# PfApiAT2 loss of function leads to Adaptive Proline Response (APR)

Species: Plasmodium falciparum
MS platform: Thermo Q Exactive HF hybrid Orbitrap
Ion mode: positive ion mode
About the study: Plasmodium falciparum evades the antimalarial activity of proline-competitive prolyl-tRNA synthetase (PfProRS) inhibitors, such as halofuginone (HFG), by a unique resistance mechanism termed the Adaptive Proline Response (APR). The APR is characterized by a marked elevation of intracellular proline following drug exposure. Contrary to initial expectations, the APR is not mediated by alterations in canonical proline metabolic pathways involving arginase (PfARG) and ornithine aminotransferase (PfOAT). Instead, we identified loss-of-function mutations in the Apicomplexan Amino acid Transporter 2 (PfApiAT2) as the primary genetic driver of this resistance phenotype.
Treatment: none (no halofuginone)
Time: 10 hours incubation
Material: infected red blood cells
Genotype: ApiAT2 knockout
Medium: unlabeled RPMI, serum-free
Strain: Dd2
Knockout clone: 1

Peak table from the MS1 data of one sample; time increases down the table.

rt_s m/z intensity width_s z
218 186.214 4.9e5 4 -
218 187.219 2.2e5 3 -
218 74.096 6.9e5 4 -
218 123.081 4.6e5 41 -
218 186.230 4.2e5 19 -
218 576.410 2.0e5 14 -
219 214.080 2.2e5 46 -
219 228.195 2.2e5 21 -
220 146.081 2.0e5 24 -
221 669.150 3.5e5 17 -
221 186.213 5.2e5 10 -
223 100.076 3.3e5 4 -
223 118.065 6.3e5 13 -
223 186.230 4.0e5 8 -
224 686.176 6.1e5 13 -
224 670.144 3.3e5 16 1
224 630.175 2.1e5 13 1
224 74.096 7.2e5 7 1
224 186.214 5.8e5 5 -
224 187.219 2.5e5 5 -
224 334.302 5.9e5 2 -
224 355.063 3.0e5 23 -
225 81.053 8.8e5 5 -
225 458.180 2.2e5 41 -
225 187.219 2.6e5 3 -
226 633.173 1.2e6 14 1
226 687.171 5.4e5 13 -
226 685.173 1.5e6 13 -
226 298.201 2.2e5 20 -
226 124.039 1.5e6 9 -
227 118.065 6.1e5 1 -
227 688.174 2.0e5 12 -
227 74.096 5.8e5 2 1
228 100.076 5.4e5 7 -
228 74.096 5.9e5 5 -
229 186.230 5.2e5 11 -
229 170.081 5.2e5 12 -
229 187.218 2.6e5 4 -
231 100.076 4.5e5 5 -
232 187.219 3.0e5 3 -
232 347.123 2.3e5 17 -
232 74.096 6.8e5 2 -
233 124.059 2.2e5 11 -
233 80.948 3.0e5 26 -
234 186.214 7.0e5 10 -
234 146.081 2.4e5 21 -
234 680.181 4.5e5 8 -
234 676.180 3.4e5 7 1
234 187.219 3.1e5 2 -
234 716.150 1.9e5 10 -
234 80.049 1.8e6 4 -
235 334.327 2.3e5 11 -
235 187.219 3.0e5 1 -
235 185.129 2.1e5 12 -
235 714.152 6.3e5 9 -
236 715.156 2.3e5 9 -
236 168.123 2.0e5 13 -
237 118.065 6.9e5 16 -
237 74.096 5.4e5 4 -
237 80.948 3.2e5 4 -
238 186.214 8.6e5 10 -
238 194.067 1.6e6 14 -
238 265.003 8.3e5 60 1
238 187.218 3.3e5 4 -
239 89.060 3.7e5 8 -
239 338.341 7.3e5 1 1
239 214.100 2.2e5 7 -
240 620.435 2.4e5 14 -
240 173.078 2.6e5 12 -
241 651.144 7.1e5 2 -
241 89.060 2.8e5 1 -
241 74.096 6.0e5 5 -
242 652.152 9.1e5 2 1
242 670.182 8.6e5 1 -
242 614.180 5.6e5 1 -
242 672.180 2.9e5 2 -
242 187.218 4.1e5 2 -
243 164.092 2.0e5 49 -
244 89.060 3.3e5 5 -
244 700.172 9.3e5 5 1
244 699.164 4.4e5 6 -
244 187.218 4.0e5 2 -
244 186.214 9.9e5 11 -
244 662.201 6.0e5 5 1
244 73.798 3.7e5 5 -
244 715.204 2.5e5 4 1
244 83.576 2.4e5 11 -
245 80.948 3.7e5 12 -
245 671.155 5.6e5 8 1
245 214.100 2.0e5 7 -
246 74.096 5.6e5 7 -
246 83.060 2.6e5 30 -
246 80.049 2.9e5 4 -
247 187.218 4.3e5 5 -
247 186.213 1.0e6 6 -
247 166.097 2.6e5 45 -
248 338.341 1.0e6 1 1
249 139.050 5.2e5 10 -
249 121.040 4.6e5 10 -
249 654.131 1.6e6 8 1
249 664.160 6.0e5 6 1
249 717.163 2.1e5 8 1
250 214.100 2.1e5 3 -
251 186.214 9.0e5 6 -
251 214.079 2.5e5 41 -
251 83.060 2.1e5 2 -
251 240.159 1.9e5 12 -
251 214.180 3.2e5 12 -
251 214.100 1.9e5 6 -
252 187.218 4.1e5 2 -
252 74.096 5.7e5 2 -
252 80.049 2.1e5 10 -
253 652.151 6.8e5 16 -
253 651.144 7.6e5 3 -
253 653.140 3.2e5 2 -
253 187.218 4.7e5 3 -
254 313.983 2.2e5 31 -
254 197.173 1.9e5 18 -
254 74.096 5.5e5 3 -
254 186.235 2.4e5 7 -
255 648.164 4.9e5 8 -
255 648.187 2.0e5 4 -
255 186.213 1.2e6 6 -
255 618.181 5.1e5 16 1
255 671.177 4.3e5 18 -
255 80.948 3.6e5 6 -
256 669.179 1.2e6 20 -
256 685.147 2.7e5 6 -
256 118.065 7.8e5 10 -
256 187.218 4.6e5 3 -
256 686.158 3.7e5 4 1
256 214.100 2.2e5 3 -
256 649.168 2.0e5 7 -
256 703.184 1.2e6 4 1
257 74.096 5.4e5 13 -
258 186.214 1.4e6 3 -
258 187.218 5.4e5 1 -
258 670.182 5.1e5 20 -
258 684.141 3.4e5 7 -
258 214.081 2.3e5 11 -
258 664.461 2.2e5 12 -
258 298.200 2.4e5 3 -
258 186.213 1.3e6 11 -
259 214.100 2.2e5 2 -
259 187.218 5.8e5 1 -
260 186.204 2.1e5 1 -
260 338.049 6.5e5 13 -
260 83.576 3.7e5 15 -
260 133.086 2.5e5 7 -
260 653.141 2.3e5 3 -
261 300.216 3.7e5 9 1
261 614.180 3.4e5 19 -
261 282.206 1.9e5 10 -
261 214.100 2.4e5 2 -
262 298.096 8.5e5 9 1
262 314.091 1.0e6 9 -
262 196.126 4.7e5 10 -
262 202.038 2.0e5 18 -
262 133.086 2.8e5 2 -
262 217.104 5.1e5 10 -
262 318.227 2.2e5 8 -
263 83.576 4.0e5 2 -
264 335.334 2.5e5 5 -
264 339.118 2.7e5 3 -
265 186.213 1.6e6 5 -
265 187.218 7.6e5 7 -
266 214.081 2.3e5 4 -
267 214.079 3.3e5 23 -
267 83.576 4.7e5 4 -
268 186.214 1.7e6 3 -
268 141.000 1.6e6 232 -
268 187.218 9.0e5 1 -
268 83.576 5.4e5 2 -
268 215.088 2.2e5 48 -
268 334.271 2.1e5 2 -
269 153.040 3.5e5 10 -
269 158.096 2.1e5 13 -
269 80.948 4.3e5 19 -
269 216.096 2.6e5 9 -
270 74.096 5.0e5 4 -
271 446.053 6.3e5 2 -
271 336.052 4.1e5 2 -
271 711.067 3.2e5 1 -
271 177.043 3.0e5 7 -
271 715.061 2.4e5 4 -
271 285.046 2.4e5 6 -
271 347.953 2.3e5 2 -
271 393.049 2.0e5 7 -
271 550.628 4.7e5 9 1
271 334.271 2.1e5 2 -
272 139.050 1.3e6 2 -
273 128.143 2.7e5 3 -
273 284.318 2.3e5 3 -
274 214.100 2.7e5 2 -
274 269.976 2.1e5 12 -
274 338.341 3.9e5 3 -
275 214.079 3.3e5 3 -
275 522.596 2.2e5 3 -
275 651.532 2.0e5 2 -
275 625.518 5.1e5 3 -
